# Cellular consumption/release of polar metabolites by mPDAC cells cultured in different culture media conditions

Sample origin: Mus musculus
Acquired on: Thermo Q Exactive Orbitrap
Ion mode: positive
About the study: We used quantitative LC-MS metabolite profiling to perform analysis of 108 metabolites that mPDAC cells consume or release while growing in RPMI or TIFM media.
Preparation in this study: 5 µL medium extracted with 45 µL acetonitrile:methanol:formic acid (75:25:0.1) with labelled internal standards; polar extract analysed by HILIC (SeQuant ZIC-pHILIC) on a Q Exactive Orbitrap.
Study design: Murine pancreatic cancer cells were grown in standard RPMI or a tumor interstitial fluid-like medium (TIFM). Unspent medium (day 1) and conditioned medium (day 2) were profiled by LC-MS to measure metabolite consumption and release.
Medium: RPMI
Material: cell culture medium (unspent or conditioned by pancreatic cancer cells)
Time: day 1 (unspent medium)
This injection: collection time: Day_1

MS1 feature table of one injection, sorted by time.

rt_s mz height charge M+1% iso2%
276 328.131 1.2e5 - - -
276 402.127 9.4e4 - - -
277 178.108 1.7e5 - - -
277 243.134 4.5e4 - - -
278 183.116 5.8e4 - - -
278 130.061 4.3e4 - - -
280 444.895 4.7e4 - - -
281 224.092 1.4e5 - - -
281 282.166 1.0e5 - - -
281 268.151 4.5e4 - - -
283 104.074 5.0e4 - - -
283 173.092 4.5e4 - - -
284 166.090 3.0e5 - - -
284 268.143 9.5e4 - - -
286 250.140 1.1e5 - - -
286 326.127 4.5e4 - - -
286 133.064 4.5e4 - - -
287 276.145 1.9e5 - - -
287 324.126 1.6e5 - - -
288 165.105 4.5e4 - - -
289 327.125 1.2e5 - - -
289 164.067 4.9e4 - - -
291 140.076 6.0e5 - - -
291 115.087 8.2e4 - - -
292 136.062 3.2e5 - - -
292 142.076 3.1e5 - - -
292 141.073 1.7e5 - - -
292 162.105 1.4e5 - - -
292 182.105 1.4e5 - - -
292 141.084 1.3e5 - - -
292 164.121 8.8e4 - - -
292 141.065 6.7e4 - - -
294 141.086 6.9e4 - - -
294 104.067 5.1e4 - - -
294 196.066 4.7e4 - - -
294 141.067 4.6e4 - - -
295 130.098 2.7e5 - - -
295 174.088 6.2e4 - - -
295 244.141 5.6e4 - - -
295 168.946 5.1e4 - - -
297 288.124 8.8e4 - - -
297 258.171 8.7e4 - - -
297 222.113 4.7e4 - - -
298 206.123 2.2e5 - - -
299 210.134 2.5e5 - - -
299 137.037 5.6e4 - - -
300 134.027 8.4e4 - - -
300 104.075 5.4e4 - - -
301 144.066 8.5e4 - - -
301 227.201 4.4e4 - - -
303 180.106 4.7e4 - - -
303 226.149 4.7e4 - - -
304 135.067 9.1e4 - - -
304 309.152 8.7e4 - - -
304 117.101 6.5e4 - - -
304 120.056 4.9e4 - - -
304 335.119 4.4e4 - - -
305 117.080 4.3e5 - - -
305 128.954 3.4e5 - - -
305 142.123 5.3e4 - - -
306 162.113 5.5e4 - - -
306 188.958 5.4e4 - - -
306 246.207 5.2e4 - - -
306 75.100 4.8e4 - - -
306 596.879 4.7e4 - - -
306 681.483 4.6e4 - - -
307 117.081 6.2e5 - - -
307 116.079 4.0e5 - - -
307 146.118 3.6e5 - - -
307 117.072 1.8e5 - - -
307 246.115 1.0e5 - - -
307 222.123 8.0e4 - - -
307 100.076 7.4e4 - - -
307 234.160 6.0e4 - - -
307 364.343 5.1e4 - - -
307 199.108 4.6e4 - - -
309 183.116 6.4e5 - - -
309 139.067 3.3e5 - - -
309 89.090 3.3e5 - - -
309 251.131 3.1e5 - - -
309 166.090 1.6e5 - - -
309 211.138 1.2e5 - - -
309 324.092 8.5e4 - - -
309 531.291 6.8e4 - - -
309 502.406 5.4e4 - - -
309 216.124 5.2e4 - - -
309 297.218 4.7e4 - - -
309 314.180 4.4e4 - - -
309 165.105 4.4e4 - - -
310 355.217 3.3e5 1 18 -
310 230.145 1.2e5 - - -
310 184.097 1.1e5 - - -
310 175.098 5.9e4 - - -
310 318.301 5.4e4 - - -
310 278.212 4.7e4 - - -
310 115.994 4.5e4 - - -
311 454.420 2.6e5 1 31 -
311 158.112 2.1e5 - - -
311 336.196 1.8e5 - - -
311 115.123 1.1e5 - - -
311 345.226 1.0e5 - - -
311 243.104 9.7e4 - - -
311 255.145 8.7e4 - - -
311 172.093 8.5e4 - - -
311 556.443 7.3e4 - - -
311 180.094 7.1e4 - - -
311 151.087 6.2e4 - - -
311 234.918 5.7e4 - - -
311 668.695 5.4e4 - - -
312 496.422 5.8e4 - - -
312 193.127 5.7e4 - - -
312 278.248 4.6e4 - - -
312 261.161 4.5e4 - - -
313 228.173 4.3e5 - - -
313 202.108 2.7e5 - - -
313 228.145 2.3e5 - - -
313 117.066 1.2e5 - - -
313 218.139 1.2e5 - - -
313 328.173 1.2e5 - - -
313 401.248 5.5e4 - - -
313 272.259 4.8e4 - - -
315 292.119 8.3e4 - - -
315 122.097 4.9e4 - - -
315 294.447 4.7e4 - - -
316 361.174 3.2e5 1 21 -
316 152.071 2.5e5 - - -
316 350.122 1.2e5 - - -
316 159.564 1.1e5 - - -
316 638.267 8.5e4 - - -
316 291.133 4.7e4 - - -
317 522.873 8.0e4 - - -
317 142.134 6.7e4 - - -
317 147.077 6.0e4 - - -
317 256.176 5.2e4 - - -
317 133.064 5.1e4 - - -
317 237.124 4.9e4 - - -
317 128.082 4.7e4 - - -
318 134.060 8.8e4 - - -
318 142.086 7.8e4 - - -
318 350.327 6.8e4 - - -
318 341.045 5.9e4 - - -
318 132.066 5.8e4 - - -
318 264.124 5.1e4 - - -
319 267.078 3.0e5 - - -
319 237.087 1.3e5 - - -
319 210.088 9.7e4 - - -
319 166.071 7.6e4 - - -
319 272.151 7.5e4 - - -
319 222.113 6.2e4 - - -
319 398.233 5.9e4 - - -
319 163.108 5.5e4 - - -
319 280.155 4.8e4 - - -
321 198.088 4.2e5 - - -
321 153.142 3.6e5 - - -
321 348.159 1.3e5 - - -
321 135.123 9.6e4 - - -
321 138.066 6.8e4 - - -
321 213.160 6.6e4 - - -
321 753.794 5.2e4 - - -
321 125.091 4.5e4 - - -
322 131.091 2.4e5 - - -
322 204.124 1.4e5 - - -
322 316.118 1.2e5 - - -
322 77.038 9.9e4 - - -
322 386.327 8.2e4 - - -
322 335.119 6.9e4 - - -
322 154.086 5.0e4 - - -
323 166.065 4.1e5 - - -
323 103.054 2.4e5 - - -
323 158.118 1.3e5 - - -
323 159.621 9.4e4 - - -
323 340.987 9.2e4 - - -
323 213.094 8.6e4 - - -
323 171.139 8.3e4 - - -
323 344.228 7.9e4 - - -
323 168.077 7.6e4 - - -
323 167.025 7.3e4 - - -
323 384.582 6.8e4 - - -
323 174.149 6.7e4 - - -
323 301.950 6.6e4 - - -
323 79.054 6.3e4 - - -
323 261.027 6.3e4 - - -
324 166.102 3.0e5 - - -
324 503.422 2.8e5 - - -
324 166.106 2.8e5 - - -
324 137.083 1.7e5 - - -
324 174.113 1.5e5 - - -
324 638.272 1.2e5 - - -
324 253.196 9.5e4 - - -
324 570.458 8.3e4 - - -
324 548.299 7.0e4 - - -
324 411.558 6.9e4 - - -
324 168.776 6.9e4 - - -
324 264.963 6.7e4 - - -
324 459.286 6.7e4 - - -
324 115.973 6.2e4 - - -
324 86.420 5.7e4 - - -
324 85.197 5.6e4 - - -
324 226.108 5.6e4 - - -
324 540.536 5.4e4 - - -
